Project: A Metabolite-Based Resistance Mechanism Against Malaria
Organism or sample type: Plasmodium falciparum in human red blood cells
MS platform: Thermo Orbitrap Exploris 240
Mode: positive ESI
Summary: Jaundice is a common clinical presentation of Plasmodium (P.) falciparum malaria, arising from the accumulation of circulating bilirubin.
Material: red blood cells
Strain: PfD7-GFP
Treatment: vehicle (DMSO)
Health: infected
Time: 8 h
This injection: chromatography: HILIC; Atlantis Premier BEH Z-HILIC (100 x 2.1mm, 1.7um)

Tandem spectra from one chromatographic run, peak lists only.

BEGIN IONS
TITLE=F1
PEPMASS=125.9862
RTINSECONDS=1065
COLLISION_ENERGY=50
40.4332 62
53.0439 77
53.2356 60
85.1725 72
94.5013 73
94.6784 70
108.0443 100
END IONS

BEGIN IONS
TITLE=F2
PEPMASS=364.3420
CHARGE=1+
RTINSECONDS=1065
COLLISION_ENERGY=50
50.6679 95
222.8308 100
241.8514 97
END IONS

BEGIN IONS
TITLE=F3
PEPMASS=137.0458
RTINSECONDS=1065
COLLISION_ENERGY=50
61.7598 13
76.5148 14
79.0777 14
88.2302 16
137.0457 100
END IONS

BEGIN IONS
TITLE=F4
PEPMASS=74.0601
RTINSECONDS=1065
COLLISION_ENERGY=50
46.0651 100
END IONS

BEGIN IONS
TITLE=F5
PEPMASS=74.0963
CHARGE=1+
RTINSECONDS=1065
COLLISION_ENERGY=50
46.0651 11
74.0964 100
END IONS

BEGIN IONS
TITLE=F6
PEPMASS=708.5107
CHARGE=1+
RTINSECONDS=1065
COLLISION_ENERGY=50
251.0480 24
327.0775 69
383.1403 64
405.7847 13
439.2041 68
457.3803 12
495.2632 87
551.3248 100
607.3849 33
END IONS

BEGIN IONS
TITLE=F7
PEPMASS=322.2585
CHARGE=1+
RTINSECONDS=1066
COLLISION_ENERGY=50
82.5830 90
93.9067 100
98.4402 98
146.2633 100
268.7434 93
END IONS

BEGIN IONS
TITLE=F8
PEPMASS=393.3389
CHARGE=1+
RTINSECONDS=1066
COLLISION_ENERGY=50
145.8832 23
152.0444 21
162.8726 22
187.8109 20
242.9203 22
322.2538 100
END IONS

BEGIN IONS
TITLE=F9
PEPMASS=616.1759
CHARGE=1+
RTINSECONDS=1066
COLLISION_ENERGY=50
158.8684 19
497.1442 35
498.1505 71
557.1639 64
616.1761 100
END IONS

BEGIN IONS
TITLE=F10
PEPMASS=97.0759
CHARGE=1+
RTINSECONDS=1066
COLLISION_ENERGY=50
53.8206 16
97.0759 100
END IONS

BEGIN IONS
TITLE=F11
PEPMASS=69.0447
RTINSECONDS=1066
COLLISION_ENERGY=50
43.3143 15
50.8057 14
63.9556 16
69.0448 100
END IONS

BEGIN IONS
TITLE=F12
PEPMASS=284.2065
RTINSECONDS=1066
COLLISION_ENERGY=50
51.6434 100
92.9683 98
206.5631 80
END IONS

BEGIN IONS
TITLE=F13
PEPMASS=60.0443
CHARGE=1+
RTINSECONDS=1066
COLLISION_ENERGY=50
42.0338 2
43.0178 36
60.0443 100
END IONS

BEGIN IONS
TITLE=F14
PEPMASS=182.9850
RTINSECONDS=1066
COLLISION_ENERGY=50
66.0999 63
107.3338 69
113.9641 100
148.5033 63
END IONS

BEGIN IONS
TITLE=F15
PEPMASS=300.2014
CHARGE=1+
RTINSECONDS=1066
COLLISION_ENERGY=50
50.9666 98
69.8820 84
102.9954 100
229.2721 83
END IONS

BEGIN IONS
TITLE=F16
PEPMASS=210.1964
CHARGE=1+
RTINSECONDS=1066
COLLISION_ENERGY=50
139.1233 100
155.1297 68
END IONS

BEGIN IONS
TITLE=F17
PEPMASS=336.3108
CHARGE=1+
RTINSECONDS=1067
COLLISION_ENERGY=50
50.5133 91
54.4963 94
60.6144 85
61.7023 92
65.5138 100
108.0566 94
160.6108 99
END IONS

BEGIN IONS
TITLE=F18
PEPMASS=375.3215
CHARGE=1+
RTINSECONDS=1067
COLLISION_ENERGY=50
53.3555 100
54.8362 90
94.3967 78
118.1139 72
120.9208 73
139.7122 75
286.1042 77
END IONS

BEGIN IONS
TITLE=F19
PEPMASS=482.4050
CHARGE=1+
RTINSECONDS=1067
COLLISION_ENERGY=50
68.0058 65
89.0602 100
142.0505 66
144.9663 60
END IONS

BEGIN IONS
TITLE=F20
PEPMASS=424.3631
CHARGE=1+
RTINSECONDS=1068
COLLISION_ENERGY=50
56.0139 79
73.3154 85
80.3373 91
144.2352 100
221.5161 82
270.6235 84
294.3533 91
END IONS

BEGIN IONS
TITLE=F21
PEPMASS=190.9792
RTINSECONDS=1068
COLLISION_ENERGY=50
100.4422 84
105.9628 90
123.2126 87
173.2883 100
END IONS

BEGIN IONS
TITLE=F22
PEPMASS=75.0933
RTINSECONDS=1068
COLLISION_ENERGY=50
46.0650 89
47.0684 100
53.4850 21
57.4224 20
END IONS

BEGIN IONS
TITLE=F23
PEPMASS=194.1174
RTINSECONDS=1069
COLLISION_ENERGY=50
58.0653 23
107.0493 22
135.0440 100
194.1186 51
END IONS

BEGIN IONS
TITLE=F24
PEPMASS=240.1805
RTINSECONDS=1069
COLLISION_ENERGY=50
53.5023 87
71.5456 99
97.6637 100
150.3996 90
173.9044 90
END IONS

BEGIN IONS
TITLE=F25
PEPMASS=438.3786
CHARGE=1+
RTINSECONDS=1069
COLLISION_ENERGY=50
60.2535 79
60.8854 88
95.7180 100
114.2620 82
114.4581 85
136.5343 96
208.2413 82
418.1394 84
END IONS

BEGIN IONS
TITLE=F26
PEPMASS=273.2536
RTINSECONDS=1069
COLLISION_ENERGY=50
55.3834 67
56.1637 61
60.1715 62
151.7334 58
167.0728 100
180.0816 95
END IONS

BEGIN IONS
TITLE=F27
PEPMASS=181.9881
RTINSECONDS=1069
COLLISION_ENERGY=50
54.7944 64
56.6674 54
86.0121 66
91.4976 53
91.7638 59
97.0762 57
97.2219 56
101.4579 61
139.1232 100
END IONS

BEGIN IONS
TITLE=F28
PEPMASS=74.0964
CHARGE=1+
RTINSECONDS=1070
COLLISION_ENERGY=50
46.0650 11
74.0964 100
END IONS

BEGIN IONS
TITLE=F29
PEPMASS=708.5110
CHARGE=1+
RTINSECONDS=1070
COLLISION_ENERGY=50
144.1324 16
244.1236 14
260.0559 16
283.7055 15
327.0766 95
383.1423 76
439.2011 87
495.2638 100
551.3270 100
607.3881 37
END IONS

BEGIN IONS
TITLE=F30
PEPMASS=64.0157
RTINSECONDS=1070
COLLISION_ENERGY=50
42.1785 94
54.1319 100
END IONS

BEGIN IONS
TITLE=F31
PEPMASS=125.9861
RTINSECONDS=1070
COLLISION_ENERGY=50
45.5083 70
48.0876 75
89.2833 72
108.0445 100
END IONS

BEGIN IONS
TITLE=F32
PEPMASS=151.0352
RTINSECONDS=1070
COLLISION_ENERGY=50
45.0335 100
110.0085 57
124.9246 54
128.0199 99
END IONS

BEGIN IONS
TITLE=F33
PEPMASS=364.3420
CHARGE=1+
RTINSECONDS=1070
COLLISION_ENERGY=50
50.9561 85
71.0614 100
280.9801 94
310.6845 97
330.1254 88
END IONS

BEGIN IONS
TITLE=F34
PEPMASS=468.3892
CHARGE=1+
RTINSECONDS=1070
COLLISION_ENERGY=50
66.7786 74
89.0594 100
168.9989 93
240.6497 84
END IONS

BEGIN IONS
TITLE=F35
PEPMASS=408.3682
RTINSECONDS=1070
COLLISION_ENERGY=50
107.9069 88
130.9267 78
138.1124 88
269.2242 84
286.0287 100
332.1701 93
END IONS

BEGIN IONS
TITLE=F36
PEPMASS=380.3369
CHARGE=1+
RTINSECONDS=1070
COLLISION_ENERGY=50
53.4769 92
56.8613 90
63.1133 83
66.5990 94
84.1480 82
98.4533 85
105.1197 100
END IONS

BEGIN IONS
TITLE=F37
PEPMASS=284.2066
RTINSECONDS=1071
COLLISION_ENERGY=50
73.5949 98
79.4587 86
132.2435 81
164.6310 85
176.8517 86
243.6130 100
END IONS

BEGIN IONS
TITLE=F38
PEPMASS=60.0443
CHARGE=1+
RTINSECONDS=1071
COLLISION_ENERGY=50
42.0337 2
43.0178 39
60.0443 100
END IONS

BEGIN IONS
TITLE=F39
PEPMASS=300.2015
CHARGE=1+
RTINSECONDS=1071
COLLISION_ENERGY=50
80.9250 95
109.0008 92
213.0564 100
274.1921 83
END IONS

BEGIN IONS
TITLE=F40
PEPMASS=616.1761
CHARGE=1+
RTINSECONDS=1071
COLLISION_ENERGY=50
270.0177 24
410.7539 23
497.1458 35
498.1501 77
557.1646 71
616.1794 100
END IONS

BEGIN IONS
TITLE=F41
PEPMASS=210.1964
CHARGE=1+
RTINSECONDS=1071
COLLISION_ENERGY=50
95.7993 73
139.1229 98
151.0402 82
165.1793 100
166.7522 97
200.6922 86
END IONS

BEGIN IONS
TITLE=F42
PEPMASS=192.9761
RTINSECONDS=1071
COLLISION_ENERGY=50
59.0363 84
65.3484 85
72.3505 81
79.1449 83
81.1543 81
84.8212 80
155.9367 100
158.4659 78
END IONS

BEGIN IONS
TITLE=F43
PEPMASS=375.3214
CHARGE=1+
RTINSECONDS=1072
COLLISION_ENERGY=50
86.6376 100
129.0569 78
177.5584 90
184.1460 85
210.3854 84
END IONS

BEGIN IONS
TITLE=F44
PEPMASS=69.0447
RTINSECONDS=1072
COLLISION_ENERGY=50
59.3623 17
63.7542 15
69.0448 100
END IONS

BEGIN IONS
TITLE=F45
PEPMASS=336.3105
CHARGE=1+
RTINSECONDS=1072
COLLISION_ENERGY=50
50.7570 85
65.1867 94
82.4087 91
109.1315 93
135.9715 94
196.3350 100
END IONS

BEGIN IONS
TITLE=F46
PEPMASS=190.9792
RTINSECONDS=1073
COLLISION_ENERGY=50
52.7576 38
94.5160 42
105.9626 100
END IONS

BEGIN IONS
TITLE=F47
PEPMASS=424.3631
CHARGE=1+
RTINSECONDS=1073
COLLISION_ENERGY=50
89.0603 99
107.3901 94
117.5692 88
129.8536 97
130.6014 87
164.5944 100
END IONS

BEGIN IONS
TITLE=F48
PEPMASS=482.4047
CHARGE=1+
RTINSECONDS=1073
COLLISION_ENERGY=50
57.2269 84
59.0391 85
89.0595 100
110.8146 75
310.2831 88
END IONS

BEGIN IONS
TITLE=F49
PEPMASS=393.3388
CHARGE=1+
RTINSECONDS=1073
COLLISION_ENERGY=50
99.7810 39
322.2537 100
370.8442 39
END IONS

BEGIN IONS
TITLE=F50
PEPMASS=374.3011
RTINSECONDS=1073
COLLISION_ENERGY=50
65.4261 77
73.5261 85
76.4423 86
90.0206 87
91.6467 82
162.1071 80
182.6412 78
241.5426 100
END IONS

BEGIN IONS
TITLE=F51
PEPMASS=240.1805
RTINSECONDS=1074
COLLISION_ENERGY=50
57.5750 100
67.1349 81
84.9380 93
97.6071 82
140.7605 82
END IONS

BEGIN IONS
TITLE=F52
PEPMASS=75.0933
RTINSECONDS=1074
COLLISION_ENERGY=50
46.0650 67
47.0683 100
67.1513 24
70.0752 15
73.5265 18
END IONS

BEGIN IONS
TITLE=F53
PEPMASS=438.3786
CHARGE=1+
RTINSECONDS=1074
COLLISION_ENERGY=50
129.1219 73
201.5326 100
228.6473 85
END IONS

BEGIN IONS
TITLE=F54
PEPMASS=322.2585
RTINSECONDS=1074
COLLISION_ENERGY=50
63.0606 79
72.0815 98
150.9957 100
END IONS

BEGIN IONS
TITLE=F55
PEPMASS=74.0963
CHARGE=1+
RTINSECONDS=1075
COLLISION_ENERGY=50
46.0650 10
74.0964 100
END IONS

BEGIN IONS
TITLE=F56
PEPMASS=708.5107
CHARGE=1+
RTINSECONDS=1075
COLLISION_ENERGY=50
99.9094 10
251.0468 16
327.0791 72
358.2387 11
380.1455 11
383.1406 63
429.8016 13
439.2014 52
495.2651 100
551.3287 88
607.3904 24
END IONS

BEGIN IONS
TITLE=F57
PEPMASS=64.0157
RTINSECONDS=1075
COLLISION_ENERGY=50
46.7716 88
46.9390 100
48.6264 88
53.0375 96
58.1947 88
END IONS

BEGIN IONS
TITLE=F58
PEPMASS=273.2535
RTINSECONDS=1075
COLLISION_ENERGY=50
50.5308 59
51.6420 56
66.0653 58
67.7769 51
74.8147 51
105.6350 56
180.0815 100
END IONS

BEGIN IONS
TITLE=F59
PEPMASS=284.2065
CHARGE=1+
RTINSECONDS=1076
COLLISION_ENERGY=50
50.3515 79
52.5420 81
58.3305 84
89.1266 100
194.7184 81
217.4065 79
END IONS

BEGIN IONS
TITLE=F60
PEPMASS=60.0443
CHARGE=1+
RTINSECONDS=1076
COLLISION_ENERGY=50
42.0338 1
43.0178 37
60.0443 100
END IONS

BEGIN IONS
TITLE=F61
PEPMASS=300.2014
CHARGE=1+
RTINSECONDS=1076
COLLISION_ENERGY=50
52.7200 77
55.6185 81
62.4258 78
89.0599 100
94.1500 71
116.3603 82
171.9133 79
175.5805 79
182.3397 72
217.8231 82
END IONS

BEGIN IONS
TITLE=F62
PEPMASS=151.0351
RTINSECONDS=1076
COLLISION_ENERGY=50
45.0335 100
45.9207 44
54.0718 41
83.0134 42
126.9908 41
138.1845 51
148.0849 39
END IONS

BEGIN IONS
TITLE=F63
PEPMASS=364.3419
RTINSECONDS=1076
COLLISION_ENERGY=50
63.9132 86
125.4465 90
135.3742 100
311.7914 89
END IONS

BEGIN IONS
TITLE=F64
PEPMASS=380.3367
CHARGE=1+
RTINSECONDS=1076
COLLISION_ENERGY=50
54.3921 94
121.6052 99
150.4132 92
168.5381 97
199.0734 89
226.4016 100
END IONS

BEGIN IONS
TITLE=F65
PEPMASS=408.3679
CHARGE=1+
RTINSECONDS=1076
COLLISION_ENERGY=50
62.5285 85
63.2587 77
100.3068 93
107.8736 83
126.8278 100
162.0477 77
END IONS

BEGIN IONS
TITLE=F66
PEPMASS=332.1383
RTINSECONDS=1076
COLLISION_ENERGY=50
58.0650 40
91.0541 100
240.2684 24
END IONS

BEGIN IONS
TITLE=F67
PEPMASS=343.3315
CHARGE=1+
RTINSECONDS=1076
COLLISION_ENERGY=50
58.3872 89
63.1557 85
75.7864 93
75.7915 100
83.3090 81
99.8934 76
END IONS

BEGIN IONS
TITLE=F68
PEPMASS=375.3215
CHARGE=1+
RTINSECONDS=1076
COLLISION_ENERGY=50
61.3039 100
65.5348 99
247.6555 84
342.3254 84
END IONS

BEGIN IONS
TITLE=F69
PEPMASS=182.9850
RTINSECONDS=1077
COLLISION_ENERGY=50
44.8721 97
45.4636 84
54.4338 99
94.5510 100
115.4121 90
END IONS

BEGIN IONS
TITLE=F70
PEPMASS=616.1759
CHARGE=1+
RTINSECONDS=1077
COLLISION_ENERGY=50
497.1467 58
498.1516 100
557.1642 80
616.1813 89
END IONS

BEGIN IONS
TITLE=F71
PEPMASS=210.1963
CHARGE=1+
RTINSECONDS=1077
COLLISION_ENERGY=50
139.3502 83
146.5002 100
162.1172 100
167.8995 95
END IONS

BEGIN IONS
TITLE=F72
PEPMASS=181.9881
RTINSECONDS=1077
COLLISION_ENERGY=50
55.3402 68
56.8515 55
89.4852 58
94.7883 72
108.0557 49
139.1227 100
177.2068 56
END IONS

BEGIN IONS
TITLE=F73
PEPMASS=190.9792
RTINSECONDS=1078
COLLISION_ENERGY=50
53.4569 81
77.4852 83
105.9633 100
124.0812 85
128.2108 88
END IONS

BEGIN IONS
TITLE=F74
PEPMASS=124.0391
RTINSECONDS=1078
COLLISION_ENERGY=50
93.9701 14
124.0396 100
END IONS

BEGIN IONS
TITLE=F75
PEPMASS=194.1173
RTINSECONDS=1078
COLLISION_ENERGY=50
58.0651 42
107.0494 23
135.0442 100
194.1173 63
END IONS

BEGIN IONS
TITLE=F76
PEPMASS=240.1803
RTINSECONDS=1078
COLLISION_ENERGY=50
89.0598 86
94.7504 97
96.8180 94
117.7104 88
204.4099 100
209.2661 83
209.2931 93
END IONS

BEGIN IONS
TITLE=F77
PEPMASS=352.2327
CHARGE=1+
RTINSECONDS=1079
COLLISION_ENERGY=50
51.4637 92
52.6294 100
56.4269 77
59.2102 80
153.8049 100
END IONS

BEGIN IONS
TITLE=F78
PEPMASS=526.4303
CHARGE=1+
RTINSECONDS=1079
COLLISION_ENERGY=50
199.9321 94
232.2169 100
275.9840 95
325.1492 90
402.7023 97
END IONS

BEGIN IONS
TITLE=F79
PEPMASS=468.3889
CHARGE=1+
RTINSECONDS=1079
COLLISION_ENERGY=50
61.3719 71
65.6175 80
89.0596 100
114.4614 68
149.7176 70
290.2372 69
306.8331 75
END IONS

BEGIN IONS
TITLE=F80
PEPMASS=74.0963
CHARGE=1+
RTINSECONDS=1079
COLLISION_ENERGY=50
46.0651 10
74.0964 100
END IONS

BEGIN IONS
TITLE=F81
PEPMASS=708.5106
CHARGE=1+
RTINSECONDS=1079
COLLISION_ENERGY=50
94.1233 11
181.1072 9
209.1099 10
212.8657 11
237.2525 10
327.0792 80
345.7971 9
364.3991 11
383.1399 53
439.2040 55
495.2650 100
551.3278 80
582.4913 14
607.3927 47
END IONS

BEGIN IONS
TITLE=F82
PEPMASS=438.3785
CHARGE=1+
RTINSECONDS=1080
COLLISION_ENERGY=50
65.7415 87
75.5051 94
94.9443 80
161.7198 82
217.9459 75
286.5148 100
396.1002 89
422.6278 83
END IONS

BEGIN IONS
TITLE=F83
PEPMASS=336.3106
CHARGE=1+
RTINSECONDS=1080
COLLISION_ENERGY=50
51.2503 84
55.9569 100
194.6897 90
END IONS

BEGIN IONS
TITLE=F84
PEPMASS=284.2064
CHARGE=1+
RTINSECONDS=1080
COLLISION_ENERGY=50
53.4864 80
56.4966 82
58.6512 73
77.7558 81
98.0422 83
131.9767 100
END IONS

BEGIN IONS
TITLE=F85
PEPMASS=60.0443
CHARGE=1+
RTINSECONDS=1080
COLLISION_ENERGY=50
42.0337 2
43.0178 35
60.0443 100
END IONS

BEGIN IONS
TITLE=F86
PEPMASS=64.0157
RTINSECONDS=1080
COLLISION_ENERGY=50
43.3997 100
48.6740 84
END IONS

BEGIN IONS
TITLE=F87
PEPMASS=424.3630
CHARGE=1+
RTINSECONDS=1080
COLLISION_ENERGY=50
50.5068 84
149.0122 95
156.7904 100
207.2532 92
END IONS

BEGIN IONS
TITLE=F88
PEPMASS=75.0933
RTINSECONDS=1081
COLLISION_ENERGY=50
44.2567 21
45.7255 23
46.0650 81
47.0684 100
54.0403 23
END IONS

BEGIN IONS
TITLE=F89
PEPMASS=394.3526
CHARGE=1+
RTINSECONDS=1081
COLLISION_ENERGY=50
59.5915 55
62.1798 65
72.8614 56
176.2619 58
240.6587 63
323.2555 100
END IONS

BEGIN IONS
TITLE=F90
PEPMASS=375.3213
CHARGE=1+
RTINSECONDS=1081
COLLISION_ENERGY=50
219.4199 91
246.5182 88
252.6523 100
END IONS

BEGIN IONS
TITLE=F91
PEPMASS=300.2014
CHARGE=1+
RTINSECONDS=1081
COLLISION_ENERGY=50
54.1126 100
56.0507 90
71.0979 93
94.2132 83
172.7026 84
179.6504 81
188.1669 95
END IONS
